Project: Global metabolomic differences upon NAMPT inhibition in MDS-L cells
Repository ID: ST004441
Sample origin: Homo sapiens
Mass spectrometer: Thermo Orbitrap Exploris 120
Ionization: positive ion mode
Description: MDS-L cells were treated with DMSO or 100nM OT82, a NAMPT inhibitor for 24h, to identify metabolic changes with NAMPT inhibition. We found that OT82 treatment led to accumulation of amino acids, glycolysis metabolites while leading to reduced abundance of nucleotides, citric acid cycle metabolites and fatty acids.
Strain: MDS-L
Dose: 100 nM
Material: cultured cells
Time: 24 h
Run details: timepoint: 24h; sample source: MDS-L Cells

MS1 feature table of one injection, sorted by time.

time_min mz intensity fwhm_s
0.02 126.972 2.6e5 1
0.03 69.495 2.9e4 3
0.03 115.964 3.5e5 2
0.03 282.910 1.7e5 6
0.03 143.959 1.5e5 2
0.03 112.520 8.4e4 5
0.04 247.943 4.2e4 6
0.04 153.993 3.3e4 8
0.05 276.897 1.7e5 6
0.05 161.970 1.6e5 2
0.05 286.892 4.5e4 5
0.05 108.015 4.1e4 5
0.05 96.011 3.0e4 2
0.05 169.977 3.0e4 4
0.05 99.011 4.6e5 4
0.05 89.008 3.7e5 4
0.05 112.967 1.9e5 6
0.05 119.528 1.8e5 8
0.05 90.005 1.8e5 5
0.05 149.988 1.3e5 5
0.05 241.884 1.2e5 5
0.05 98.016 1.2e5 5
0.05 138.980 7.2e4 7
0.05 101.020 6.9e4 7
0.05 201.972 6.5e4 9
0.05 181.996 6.3e4 2
0.05 183.982 5.5e4 4
0.05 121.966 5.3e4 3
0.05 100.932 5.2e4 5
0.05 77.500 4.8e4 7
0.05 132.978 4.3e4 5
0.05 178.975 3.7e4 4
0.05 67.996 3.4e4 3
0.05 106.022 3.1e4 6
0.05 138.995 2.9e4 3
0.05 79.021 2.8e4 4
0.06 90.007 4.0e5 5
0.06 111.969 3.8e5 5
0.06 195.993 3.6e5 10
0.06 138.480 1.8e5 5
0.06 105.016 1.8e5 3
0.06 157.974 1.8e5 6
0.06 146.980 1.7e5 5
0.06 109.522 1.5e5 11
0.06 117.530 8.1e4 6
0.06 264.873 7.5e4 3
0.06 158.972 7.4e4 8
0.06 277.860 5.0e4 5
0.06 246.862 4.5e4 4
0.06 221.994 4.2e4 6
0.06 224.465 4.1e4 5
0.06 149.023 3.0e4 2
0.06 91.025 2.9e4 2
0.06 187.984 2.8e4 3
0.06 167.999 4.3e5 5
0.06 107.020 2.7e5 5
0.06 140.962 1.9e5 6
0.06 114.964 1.8e5 5
0.06 170.488 1.1e5 2
0.06 188.000 1.1e5 5
0.06 129.979 1.0e5 5
0.06 155.975 1.0e5 6
0.06 77.001 9.3e4 5
0.06 184.485 7.7e4 5
0.06 92.504 6.9e4 3
0.06 160.964 5.7e4 5
0.06 122.964 4.4e4 3
0.06 277.905 3.0e4 3
0.07 142.959 1.8e5 4
0.07 110.520 1.6e5 5
0.07 86.006 1.5e5 4
0.07 116.524 1.4e5 5
0.07 181.988 1.2e5 8
0.07 172.006 1.2e5 6
0.07 152.995 1.1e5 7
0.07 160.970 8.9e4 4
0.07 456.168 8.7e4 4
0.07 318.887 7.2e4 5
0.07 125.964 7.0e4 5
0.07 211.941 7.0e4 3
0.07 78.500 6.8e4 4
0.07 96.010 6.1e4 3
0.07 163.984 5.7e4 4
0.07 193.989 5.3e4 5
0.07 87.505 5.2e4 5
0.07 239.995 5.1e4 2
0.07 173.978 5.0e4 4
0.07 191.001 4.5e4 5
0.07 151.937 4.0e4 4
0.07 170.985 3.9e4 4
0.07 318.792 3.7e4 4
0.07 152.477 3.2e4 2
0.07 88.039 3.1e4 1
0.07 503.157 3.0e4 2
0.07 141.015 2.9e4 1
0.07 144.982 4.0e5 5
0.07 180.990 4.0e5 5
0.07 305.899 2.1e5 4
0.07 200.000 2.0e5 5
0.07 183.986 1.5e5 6
0.07 110.519 1.0e5 5
0.07 86.506 8.6e4 4
0.07 177.980 8.0e4 4
0.07 127.972 6.9e4 2
0.07 201.991 6.5e4 4
0.07 113.029 5.9e4 3
0.07 295.871 5.8e4 5
0.07 94.012 5.6e4 4
0.07 168.999 5.3e4 5
0.07 118.029 4.5e4 6
0.07 336.803 4.3e4 2
0.07 290.913 4.2e4 4
0.07 109.524 3.9e4 5
0.07 78.499 3.5e4 4
0.07 198.978 3.3e4 3
0.07 161.494 3.3e4 4
0.07 318.908 3.3e4 8
0.07 213.946 3.2e4 3
0.07 196.997 3.0e4 5
0.07 247.468 2.9e4 4
0.08 328.915 1.5e5 4
0.08 285.893 1.2e5 4
0.08 271.916 7.1e4 6
0.08 290.887 6.1e4 4
0.08 125.536 4.5e4 4
0.08 72.937 4.4e4 3
0.08 196.994 4.0e4 7
0.08 150.996 3.7e4 2
0.08 123.964 3.3e4 4
0.08 86.060 2.9e4 33
0.08 359.819 2.9e4 3
0.08 243.159 2.7e4 30
0.08 107.518 1.1e5 3
0.08 200.996 9.3e4 5
0.08 173.985 4.5e4 7
0.08 72.937 4.2e4 6
0.08 119.536 4.1e4 6
0.08 133.927 3.9e4 8
0.08 248.901 3.9e4 4
0.08 96.515 3.8e4 5
0.08 142.956 3.5e4 5
0.08 233.470 3.4e4 5
0.08 161.096 3.3e4 6
0.08 249.939 3.2e4 7
0.08 92.006 3.0e4 4
0.08 197.985 2.8e4 6
0.08 119.029 1.5e5 5
0.08 111.530 6.1e4 5
0.08 127.979 4.7e4 5
0.08 119.014 3.9e4 6
0.08 357.952 3.6e4 5
0.08 69.495 3.1e4 4
0.08 303.921 3.0e4 11
0.09 105.520 3.2e5 6
0.09 234.957 7.7e4 7
0.09 197.001 3.5e4 5
0.09 92.015 3.2e4 4
0.09 163.133 3.2e4 19
0.09 118.943 3.1e4 4
0.09 155.967 3.7e4 9
0.09 119.517 3.3e4 2
0.09 137.964 3.3e4 9
0.09 167.977 3.0e4 22
0.10 178.991 1.5e5 12
0.10 112.520 7.8e4 3
0.10 140.070 3.1e4 26
0.11 113.023 2.9e4 2
0.11 126.988 2.8e4 8
0.11 249.957 4.2e4 3
0.11 78.500 3.4e4 2
0.12 89.002 4.6e4 8
0.12 113.029 4.3e4 2
0.13 165.983 1.3e5 16
0.13 119.029 7.5e4 2
0.14 68.993 3.4e5 2
0.16 112.520 6.0e4 2
0.16 98.016 5.7e4 1
0.16 175.955 3.7e4 23
0.16 190.993 2.9e4 11
0.16 88.004 8.9e4 29
0.17 119.029 6.6e4 3
0.17 301.474 6.5e4 16
0.18 68.993 2.2e5 4
0.18 98.016 4.0e4 4
0.18 238.431 3.2e4 2
0.18 114.066 3.0e4 8
0.19 115.964 3.2e5 12
0.19 143.959 1.2e5 1
0.20 156.991 1.8e5 28
0.20 95.044 2.7e4 9
0.20 149.956 1.2e5 3
0.20 112.520 7.1e4 3
0.20 187.958 3.5e4 4
0.21 143.959 1.3e5 24
0.22 118.029 3.0e4 4
0.22 224.128 3.0e4 32
0.22 119.029 4.9e4 4
0.23 101.011 1.2e5 2
0.24 508.828 3.3e4 15
0.24 112.021 4.1e4 4
